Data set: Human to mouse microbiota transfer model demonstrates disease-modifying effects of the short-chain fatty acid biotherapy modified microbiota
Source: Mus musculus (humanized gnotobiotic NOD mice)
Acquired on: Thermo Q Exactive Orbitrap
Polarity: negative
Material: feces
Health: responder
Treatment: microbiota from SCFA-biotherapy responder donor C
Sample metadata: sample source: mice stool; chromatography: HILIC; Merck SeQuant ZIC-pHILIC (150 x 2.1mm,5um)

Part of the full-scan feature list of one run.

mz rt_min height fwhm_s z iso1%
300.0711 12.82 4.4e5 65 - -
180.9580 12.82 4.2e5 102 - -
299.0869 12.83 4.0e5 16 - -
398.0746 12.83 3.7e5 23 - -
325.1163 12.83 3.5e5 17 - -
355.1503 12.83 3.2e5 22 - -
357.0763 12.85 4.7e5 19 - -
296.1004 12.85 3.4e5 35 - -
118.0509 12.86 5.7e5 17 - -
197.0679 12.86 4.8e5 17 - -
124.0071 12.86 2.9e5 12 - -
94.9805 12.88 1.9e6 12 - -
194.0434 12.88 1.1e6 30 - -
231.0872 12.88 9.7e5 81 - -
246.0615 12.88 6.4e5 17 - -
193.0716 12.88 4.3e5 24 - -
154.0145 12.89 2.2e6 26 1 8
284.0753 12.89 1.2e6 35 - -
162.0770 12.89 1.1e6 16 - -
289.1046 12.89 8.9e5 25 - -
329.1112 12.89 4.9e5 19 - -
224.0672 12.89 4.3e5 14 - -
161.0565 12.89 4.3e5 38 - -
218.1033 12.89 2.9e5 35 - -
258.1821 12.91 6.8e5 19 - -
188.9950 12.91 4.0e5 12 - -
389.0548 12.91 3.1e5 6 - -
252.1088 12.91 2.9e5 26 - -
319.1149 12.92 1.3e6 24 1 17
255.0621 12.92 3.0e5 16 - -
253.0929 12.94 1.4e6 38 - -
307.0964 12.94 6.5e5 20 - -
327.1023 12.94 5.0e5 15 - -
317.0771 12.94 4.0e5 21 - -
306.0574 12.94 3.0e5 25 - -
555.1346 12.94 2.9e5 18 - -
288.1218 12.95 9.2e5 41 - -
148.0767 12.95 7.0e5 15 - -
165.0668 12.95 3.6e5 41 - -
126.9049 12.95 2.9e5 16 - -
359.0902 12.97 5.0e5 15 - -
238.0931 12.97 4.9e5 14 - -
232.0933 12.97 4.1e5 40 - -
159.0298 12.97 3.7e5 58 - -
390.1337 12.97 2.9e5 36 - -
167.0209 12.99 2.4e6 14 - -
348.0808 12.99 6.8e5 18 - -
110.0245 12.99 6.4e5 29 - -
228.0511 12.99 4.9e5 24 - -
366.1146 12.99 4.8e5 17 - -
236.0558 12.99 3.1e5 7 - -
213.0878 13.00 1.8e6 18 - -
289.0695 13.00 7.1e5 20 - -
451.3283 13.00 6.2e5 103 - -
185.0127 13.00 4.4e5 10 - -
330.1308 13.00 4.4e5 32 - -
341.0945 13.00 4.3e5 46 - -
433.1134 13.00 3.2e5 17 - -
258.0729 13.02 2.8e6 17 - -
245.1141 13.02 1.5e6 73 1 11
214.0720 13.02 9.3e5 55 - -
123.0562 13.02 8.4e5 17 - -
328.1331 13.02 7.5e5 17 - -
222.0983 13.02 6.8e5 12 - -
121.0406 13.02 3.8e5 20 - -
201.0879 13.02 3.4e5 30 - -
197.0454 13.03 2.6e6 19 1 11
239.0560 13.03 1.9e6 18 1 15
242.0410 13.03 1.4e6 16 - -
365.0128 13.03 1.2e6 15 - -
308.0126 13.03 6.6e5 16 - -
189.0029 13.03 4.4e5 12 - -
177.0666 13.03 3.7e5 18 - -
202.0720 13.05 2.4e6 41 1 10
362.1832 13.05 1.9e6 17 - -
325.1004 13.05 1.4e6 18 - -
339.0957 13.05 1.2e6 20 - -
545.1715 13.05 1.0e6 19 1 26
145.0617 13.05 9.3e5 20 - -
405.0707 13.06 1.0e6 109 - -
190.0937 13.06 9.6e5 16 - -
384.1647 13.06 3.7e5 17 - -
405.0053 13.06 3.1e5 13 - -
259.0773 13.06 3.1e5 15 - -
212.0756 13.06 3.1e5 15 - -
242.0667 13.08 1.2e6 53 - -
280.0553 13.08 6.1e5 16 - -
239.0764 13.08 4.7e5 26 - -
386.1317 13.08 4.0e5 33 - -
125.0357 13.08 3.4e5 16 - -
296.0873 13.09 7.2e5 17 - -
211.0011 13.09 6.1e5 11 - -
202.0829 13.09 4.5e5 21 - -
258.1087 13.11 1.4e6 15 1 13
282.1093 13.11 7.1e5 25 - -
307.0662 13.11 4.0e5 38 - -
151.0400 13.11 2.9e5 21 - -
492.1828 13.12 5.1e5 17 - -
363.1860 13.12 3.7e5 17 - -
266.0882 13.12 2.9e5 15 - -
513.3284 13.15 4.1e5 116 - -
338.1101 13.15 3.0e5 25 - -
201.0403 13.17 1.7e6 17 - -
164.0388 13.17 8.7e5 18 - -
275.1087 13.17 3.7e5 23 - -
223.0224 13.17 3.1e5 14 - -
180.9811 13.18 2.7e6 15 - -
403.1031 13.18 8.1e5 18 - -
293.0451 13.18 3.7e5 16 - -
182.9967 13.20 1.1e6 21 - -
234.0614 13.20 3.7e5 34 - -
415.1719 13.20 2.9e5 20 - -
156.9430 13.21 1.1e6 165 - -
256.0593 13.21 1.0e6 18 - -
305.0876 13.23 2.4e6 24 1 13
677.2135 13.23 8.4e5 22 - -
390.0782 13.23 7.8e5 20 - -
229.0827 13.23 6.8e5 73 - -
725.1922 13.23 4.8e5 23 - -
283.0789 13.23 4.5e5 20 - -
397.1602 13.23 3.6e5 19 - -
209.0454 13.24 1.3e6 20 1 11
256.0939 13.24 4.9e5 27 - -
634.1062 13.24 4.2e5 16 - -
356.0591 13.24 2.9e5 22 - -
385.0926 13.26 1.6e6 19 - -
287.0899 13.26 4.3e5 27 - -
595.1408 13.26 3.4e5 19 - -
173.0930 13.27 7.8e5 21 - -
314.0713 13.27 5.0e5 20 - -
301.0355 13.27 3.0e5 61 - -
304.1037 13.29 1.4e6 35 - -
411.0576 13.29 5.5e5 19 - -
244.0460 13.30 9.3e5 16 - -
593.1504 13.30 7.8e5 21 - -
335.1228 13.30 5.3e5 15 - -
386.0950 13.30 4.3e5 19 - -
426.1262 13.30 3.0e5 69 - -
203.0672 13.32 1.5e6 17 - -
201.1243 13.32 9.6e5 15 - -
314.1444 13.32 5.3e5 17 - -
340.1142 13.32 3.3e5 30 - -
174.0770 13.34 1.3e6 18 - -
221.0124 13.34 7.6e5 17 - -
189.0767 13.34 5.8e5 62 - -
113.0355 13.35 7.2e5 18 - -
334.0774 13.37 1.3e6 39 - -
809.2559 13.37 7.2e5 17 - -
330.0803 13.38 1.3e6 22 1 27
115.0036 13.38 4.2e5 24 - -
318.1306 13.40 1.6e6 39 - -
285.0846 13.40 1.1e6 37 - -
201.0515 13.40 3.1e5 18 - -
257.1141 13.41 2.7e6 36 1 8
366.0456 13.41 6.0e5 21 - -
368.0448 13.41 4.2e5 20 - -
194.0325 13.41 3.3e5 19 - -
236.0574 13.43 4.1e5 28 - -
208.0251 13.43 3.0e5 19 - -
810.2586 13.43 3.0e5 17 - -
247.0822 13.44 2.1e6 22 - -
364.0491 13.44 1.0e6 22 - -
137.9866 13.44 5.8e5 13 - -
279.0964 13.44 4.7e5 35 - -
295.1036 13.46 1.4e6 39 1 12
235.0460 13.46 5.1e5 24 - -
389.1299 13.47 3.0e5 68 - -
94.9805 13.49 2.0e6 20 - -
175.0723 13.49 4.8e5 23 - -
253.1306 13.49 3.4e5 17 - -
355.1493 13.50 7.0e5 17 - -
288.0837 13.50 5.4e5 20 - -
321.1684 13.50 3.2e5 21 - -
345.1418 13.50 3.1e5 42 - -
226.0833 13.52 9.9e5 16 - -
271.1298 13.52 9.7e5 18 - -
234.0441 13.52 7.8e5 25 - -
224.0202 13.52 4.6e5 20 - -
713.4726 13.52 4.6e5 76 - -
187.0610 13.53 8.2e5 34 - -
159.0662 13.53 6.1e5 25 - -
163.0247 13.53 5.9e5 18 - -
87.0087 13.53 3.8e5 8 - -
329.1474 13.55 5.7e5 13 - -
563.1391 13.55 4.6e5 18 1 28
195.0079 13.55 4.4e5 13 - -
274.0566 13.55 3.4e5 24 - -
306.1063 13.56 8.2e5 16 - -
241.1305 13.56 6.9e5 22 - -
941.2976 13.56 5.5e5 19 - -
220.0824 13.56 5.0e5 59 - -
362.1831 13.56 4.8e5 17 - -
191.0670 13.56 4.3e5 33 - -
407.1568 13.56 3.1e5 23 - -
275.1249 13.58 1.9e6 24 1 14
363.1662 13.58 8.4e5 16 - -
243.0621 13.58 5.0e5 19 - -
418.1464 13.61 8.3e5 29 - -
273.1457 13.61 6.0e5 17 - -
356.1580 13.61 4.4e5 16 - -
